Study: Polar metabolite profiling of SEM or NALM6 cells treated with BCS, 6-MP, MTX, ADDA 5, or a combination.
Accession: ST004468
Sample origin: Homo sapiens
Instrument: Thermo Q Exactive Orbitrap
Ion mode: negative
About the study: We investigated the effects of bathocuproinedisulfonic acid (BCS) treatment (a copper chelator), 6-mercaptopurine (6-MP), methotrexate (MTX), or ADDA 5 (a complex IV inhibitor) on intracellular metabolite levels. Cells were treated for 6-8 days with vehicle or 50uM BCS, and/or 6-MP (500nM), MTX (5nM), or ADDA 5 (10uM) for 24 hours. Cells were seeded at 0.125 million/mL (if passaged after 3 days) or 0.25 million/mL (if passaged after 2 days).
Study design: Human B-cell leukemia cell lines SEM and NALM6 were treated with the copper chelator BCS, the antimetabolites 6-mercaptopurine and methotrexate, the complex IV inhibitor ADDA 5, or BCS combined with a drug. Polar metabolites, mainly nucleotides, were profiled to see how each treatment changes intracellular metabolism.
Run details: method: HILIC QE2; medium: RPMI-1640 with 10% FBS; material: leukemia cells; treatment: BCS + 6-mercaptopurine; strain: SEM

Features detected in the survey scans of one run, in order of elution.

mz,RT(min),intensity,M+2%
257.939,5.22,2.1e6,-
259.094,5.22,1.5e6,-
258.020,5.22,1.5e6,-
303.966,5.22,1.3e6,-
228.997,5.25,2.8e6,-
154.997,5.25,2.3e6,-
199.992,5.25,1.9e6,-
202.014,5.25,1.5e6,-
258.875,5.25,1.1e6,-
176.019,5.27,1.6e6,-
307.125,5.30,2.0e6,-
275.012,5.30,1.8e6,-
309.993,5.30,1.8e6,-
227.011,5.30,1.5e6,-
230.995,5.32,2.3e6,-
200.984,5.32,2.3e6,-
335.016,5.32,1.8e6,-
258.031,5.32,1.5e6,-
229.895,5.32,1.2e6,-
138.944,5.35,1.8e6,-
258.187,5.36,6.4e5,-
153.947,5.37,1.5e6,-
205.975,5.39,2.7e6,-
257.939,5.39,2.5e6,-
258.874,5.39,1.5e6,-
231.996,5.39,1.3e6,-
259.963,5.42,1.8e6,-
218.991,5.42,1.6e6,-
259.966,5.42,1.2e6,-
275.013,5.44,2.0e6,-
138.992,5.47,2.8e6,-
258.024,5.47,1.3e6,-
352.981,5.49,1.7e6,-
148.995,5.49,1.5e6,-
229.896,5.49,6.9e5,-
138.982,5.51,2.7e6,-
257.955,5.51,2.4e6,-
625.951,5.51,2.3e6,-
258.012,5.51,2.2e6,-
246.985,5.51,2.2e6,-
139.995,5.51,1.6e6,-
140.052,5.51,1.5e6,-
198.987,5.51,1.5e6,-
189.980,5.51,1.4e6,-
289.983,5.51,1.3e6,-
244.007,5.51,1.0e6,-
259.965,5.51,1.0e6,-
302.014,5.51,9.7e5,-
426.938,5.53,1.1e6,-
207.983,5.54,2.0e6,-
139.031,5.54,1.8e6,-
155.977,5.54,1.8e6,-
394.923,5.56,2.1e6,-
106.042,5.61,2.8e6,-
321.985,5.66,1.7e6,-
153.990,5.66,1.6e6,-
241.975,5.68,2.1e6,-
212.018,5.68,1.9e6,-
148.995,5.68,1.9e6,-
200.014,5.68,1.9e6,-
121.001,5.68,1.8e6,-
247.977,5.68,1.5e6,-
215.988,5.68,1.4e6,-
138.944,5.68,1.4e6,-
242.005,5.68,1.0e6,-
261.216,5.70,2.5e6,-
164.990,5.71,2.4e6,-
139.024,5.71,2.0e6,-
184.024,5.71,1.8e6,-
243.985,5.71,1.5e6,-
173.008,5.71,1.4e6,-
155.977,5.71,1.3e6,-
205.975,5.73,2.1e6,-
151.995,5.73,2.1e6,-
167.990,5.73,1.1e6,-
164.019,5.76,1.7e6,-
233.977,5.76,1.4e6,-
352.981,5.76,1.3e6,-
259.869,5.80,7.3e5,-
398.968,5.80,2.7e6,-
257.876,5.80,2.1e6,-
189.980,5.80,1.7e6,-
234.985,5.80,1.5e6,-
260.969,5.80,8.4e5,-
641.945,5.87,1.6e6,-
625.951,5.87,1.5e6,-
258.008,5.87,7.6e5,-
235.978,5.87,6.7e5,-
261.990,5.87,5.8e5,-
475.002,5.87,5.2e5,-
213.982,5.88,1.9e6,-
413.084,5.88,1.8e6,-
245.015,5.88,1.7e6,-
198.003,5.88,1.6e6,-
274.000,5.88,1.6e6,-
232.994,5.88,1.4e6,-
257.955,5.88,1.3e6,-
139.024,5.88,1.2e6,-
202.988,5.88,1.1e6,-
291.974,5.88,9.6e5,-
228.997,5.88,9.4e5,-
395.022,5.88,7.5e5,-
126.987,5.88,7.4e5,-
259.093,5.88,6.4e5,-
244.007,5.88,5.5e5,-
242.005,5.88,4.9e5,-
230.974,5.88,2.2e5,-
87.009,5.90,5.0e5,-
167.989,5.90,4.4e5,-
168.014,5.90,4.4e5,-
321.001,5.92,2.8e5,-
586.992,5.92,2.6e6,-
379.978,5.92,2.3e6,-
137.106,5.92,2.1e6,-
594.978,5.92,2.1e6,-
277.995,5.92,2.1e6,-
321.985,5.92,1.7e6,-
262.989,5.92,1.6e6,-
154.998,5.92,1.5e6,-
91.030,5.92,1.0e6,-
245.031,5.92,5.4e5,-
345.000,5.92,2.5e5,-
147.031,5.95,8.2e5,-
105.020,5.95,7.4e5,-
120.058,5.95,6.6e5,-
123.058,5.95,4.3e5,-
145.053,5.95,3.9e5,-
299.034,5.95,3.6e5,-
278.945,5.95,2.0e5,-
123.016,5.97,1.4e6,-
245.039,5.97,9.5e5,-
255.233,5.97,9.0e5,-
212.076,5.97,8.6e5,-
152.037,5.97,3.8e5,-
335.017,6.00,2.8e6,-
245.016,6.00,2.5e6,-
367.007,6.00,2.2e6,-
309.985,6.00,2.0e6,-
351.012,6.00,1.5e6,-
228.979,6.00,1.2e6,-
262.989,6.00,9.4e5,-
812.922,6.00,8.9e5,-
394.761,6.00,8.4e5,-
246.006,6.00,6.3e5,-
307.130,6.00,5.3e5,-
283.264,6.00,5.0e5,-
247.977,6.00,4.5e5,-
235.978,6.00,4.3e5,-
206.991,6.00,4.1e5,-
364.062,6.00,3.8e5,-
306.844,6.00,3.5e5,-
241.021,6.00,2.9e5,-
200.986,6.00,2.6e5,-
226.019,6.00,2.3e5,-
275.995,6.00,2.2e5,-
291.008,6.00,1.9e5,-
271.035,6.00,1.9e5,-
272.002,6.02,2.0e6,-
153.994,6.02,9.4e5,-
183.000,6.02,7.3e5,-
233.031,6.02,6.4e5,-
173.009,6.02,4.6e5,-
94.996,6.02,4.3e5,-
174.985,6.05,1.4e6,-
136.053,6.05,6.3e5,-
124.053,6.05,5.3e5,-
184.962,6.05,5.0e5,-
134.037,6.05,4.0e5,-
166.016,6.05,2.8e5,-
161.037,6.05,1.9e5,-
157.053,6.05,1.9e5,-
245.015,6.07,1.6e6,-
96.960,6.07,5.6e5,-
122.008,6.07,3.9e5,-
289.982,6.07,2.9e5,-
111.010,6.10,1.4e6,-
99.009,6.10,1.2e6,-
390.038,6.12,1.1e6,-
246.024,6.12,7.3e5,-
145.015,6.12,5.8e5,-
190.037,6.12,4.2e5,-
593.981,6.12,2.2e5,-
288.974,6.12,1.7e5,-
586.993,6.14,1.4e6,-
260.981,6.14,2.7e6,-
231.990,6.14,2.7e6,-
121.001,6.14,2.4e6,-
261.981,6.14,2.3e6,-
379.978,6.14,1.9e6,-
233.982,6.14,1.7e6,-
242.982,6.14,1.7e6,-
245.982,6.14,1.7e6,-
87.885,6.14,1.5e6,-
394.760,6.14,1.3e6,-
124.995,6.14,1.2e6,-
229.016,6.14,1.2e6,-
812.924,6.14,1.1e6,-
123.016,6.14,9.9e5,-
201.993,6.14,9.5e5,-
98.743,6.14,9.3e5,-
212.984,6.14,9.2e5,-
230.982,6.14,8.8e5,-
108.005,6.14,8.6e5,-
641.946,6.14,8.6e5,-
154.964,6.14,8.2e5,-
245.039,6.14,7.4e5,-
257.873,6.14,6.9e5,-
436.046,6.14,6.9e5,-
228.979,6.14,6.5e5,-
126.987,6.14,6.4e5,-
255.233,6.14,6.2e5,-
395.181,6.14,6.2e5,-
214.010,6.14,5.2e5,-
258.095,6.14,4.2e5,-
87.996,6.14,4.1e5,-
283.264,6.14,4.0e5,-
258.089,6.14,3.8e5,-
203.083,6.14,3.7e5,-
177.980,6.14,3.7e5,-
198.003,6.14,3.4e5,-
153.948,6.14,3.2e5,-
258.977,6.14,2.8e5,-
229.084,6.14,2.7e5,-
192.031,6.14,2.6e5,-
212.019,6.14,2.3e5,-
291.008,6.14,2.3e5,-
157.125,6.14,2.0e5,-
241.974,6.14,1.7e5,-
274.000,6.16,2.5e6,11
232.974,6.16,2.3e6,-
367.007,6.16,2.0e6,13
351.012,6.16,1.7e6,-
257.996,6.16,1.4e6,-
409.044,6.16,1.3e6,-
321.985,6.16,1.3e6,-
625.951,6.16,1.2e6,-
410.960,6.16,1.2e6,-
261.949,6.16,9.9e5,-
277.996,6.16,9.5e5,-
492.932,6.16,9.1e5,-
395.176,6.16,8.5e5,-
280.058,6.16,8.3e5,-
321.001,6.16,7.2e5,-
261.966,6.16,6.5e5,-
244.974,6.16,5.4e5,-
229.977,6.16,4.5e5,-
416.947,6.16,4.3e5,-
301.011,6.16,4.0e5,-
262.047,6.16,3.5e5,-
261.215,6.16,2.9e5,-
241.021,6.16,2.8e5,-
365.975,6.16,2.6e5,-
256.974,6.16,2.6e5,-
353.008,6.16,1.9e5,-
139.991,6.17,1.6e6,-
212.076,6.17,6.7e5,-
230.010,6.17,6.2e5,-
130.042,6.17,4.4e5,-
226.009,6.17,4.0e5,-
131.038,6.17,3.3e5,-
135.058,6.17,2.7e5,-
380.986,6.19,1.8e6,-
127.005,6.19,4.0e5,-
118.043,6.19,3.9e5,-
148.995,6.19,3.3e5,-
123.010,6.19,2.3e5,-
271.035,6.19,1.8e5,-
316.040,6.19,1.7e5,-
106.997,6.22,1.2e6,-
136.042,6.22,1.1e6,-
128.037,6.22,8.1e5,-
183.000,6.22,6.4e5,-
94.996,6.22,3.2e5,-
88.004,6.22,2.7e5,-
82.996,6.22,1.6e5,-
272.002,6.24,2.4e6,-
105.020,6.24,5.4e5,-
85.004,6.24,3.3e5,-
82.030,6.24,2.7e5,-
96.009,6.24,2.6e5,-
245.015,6.27,2.3e6,-
91.030,6.27,9.7e5,-
116.027,6.27,5.7e5,-
131.038,6.27,5.3e5,-
92.025,6.27,5.3e5,-
141.021,6.27,2.9e5,-
114.021,6.27,1.8e5,-
108.021,6.27,1.6e5,-
109.042,6.29,2.6e6,-
196.980,6.29,2.1e6,-
83.025,6.29,1.8e6,-
107.037,6.29,1.3e6,-
175.026,6.29,1.0e6,-
174.985,6.29,9.6e5,-
139.991,6.29,9.5e5,-
136.053,6.29,7.7e5,-
135.031,6.29,7.4e5,-
122.037,6.29,6.7e5,-
145.053,6.29,5.8e5,-
121.053,6.29,5.6e5,-
148.053,6.29,5.3e5,-
134.037,6.29,5.2e5,-
124.053,6.29,4.6e5,-
137.037,6.29,4.6e5,-
82.041,6.29,4.1e5,-
123.058,6.29,3.9e5,-
125.037,6.29,3.6e5,-
121.042,6.29,3.6e5,-
197.978,6.29,3.4e5,-
99.020,6.29,3.2e5,-
110.037,6.29,3.1e5,-
111.021,6.29,3.0e5,-
107.026,6.29,2.9e5,-
97.041,6.29,2.7e5,-
149.048,6.29,2.3e5,-
144.032,6.29,2.3e5,-
150.069,6.29,2.2e5,-
113.037,6.29,2.1e5,-
150.003,6.29,2.1e5,-
257.875,6.29,1.9e5,-
123.021,6.29,1.6e5,-
347.026,6.31,1.5e6,-
226.997,6.31,1.4e6,-
383.047,6.31,9.7e5,-
144.003,6.31,4.5e5,-
364.052,6.31,3.4e5,-
133.053,6.31,3.3e5,-
126.021,6.31,3.1e5,-
319.003,6.31,2.9e5,-
175.064,6.31,2.8e5,-
157.053,6.31,2.8e5,-
159.069,6.31,2.7e5,-
200.998,6.31,2.5e5,-
87.884,6.31,2.4e5,-
153.032,6.31,2.2e5,-
142.016,6.31,2.1e5,-
271.035,6.31,1.6e5,-
276.988,6.34,2.8e6,-
274.000,6.34,1.8e6,-
260.987,6.34,1.1e6,-
121.001,6.34,1.1e6,-
233.982,6.34,1.1e6,-
132.058,6.34,9.1e5,-
130.042,6.34,7.3e5,-
124.989,6.34,4.3e5,-
230.982,6.34,4.1e5,-
171.069,6.34,3.8e5,-
228.979,6.34,3.4e5,-
256.974,6.34,2.8e5,-
119.027,6.34,2.0e5,-
261.948,6.34,1.9e5,-
260.992,6.36,2.1e6,-
350.976,6.36,2.2e6,-
135.021,6.36,2.0e5,-
555.021,6.39,2.1e6,-
586.993,6.39,1.9e6,9
347.026,6.39,1.6e6,-
367.007,6.39,1.5e6,-
409.043,6.39,1.5e6,-
390.038,6.39,9.8e5,-
379.979,6.39,9.7e5,-
537.009,6.39,9.7e5,-
228.994,6.39,9.6e5,-
154.016,6.39,9.4e5,-
165.042,6.39,9.3e5,-
277.009,6.39,8.5e5,-
793.941,6.39,7.7e5,-
726.996,6.39,7.7e5,-
234.034,6.39,6.8e5,-
365.036,6.39,5.8e5,-
394.754,6.39,5.6e5,-
316.040,6.39,5.3e5,-
87.885,6.39,4.8e5,-
373.022,6.39,3.4e5,-
352.016,6.39,3.3e5,-
337.042,6.39,2.9e5,-
289.037,6.39,1.8e5,-
427.055,6.41,2.2e5,-
217.021,6.41,1.3e6,-
812.923,6.41,6.3e5,-
246.018,6.41,2.4e5,-
213.992,6.44,1.9e6,-
274.000,6.44,1.9e6,-
261.981,6.44,1.8e6,-
233.982,6.44,1.5e6,-
242.982,6.44,1.3e6,-
199.011,6.44,1.2e6,-
245.982,6.44,1.1e6,-
227.005,6.44,9.0e5,-
204.980,6.44,5.6e5,-
228.979,6.44,5.6e5,-
410.960,6.44,5.3e5,-
139.007,6.44,5.2e5,-
256.974,6.44,3.6e5,-
641.945,6.44,3.5e5,-
243.990,6.44,2.2e5,-
395.015,6.44,1.8e5,-
228.994,6.46,4.8e5,-
350.976,6.48,1.9e6,15
409.044,6.48,1.8e6,-
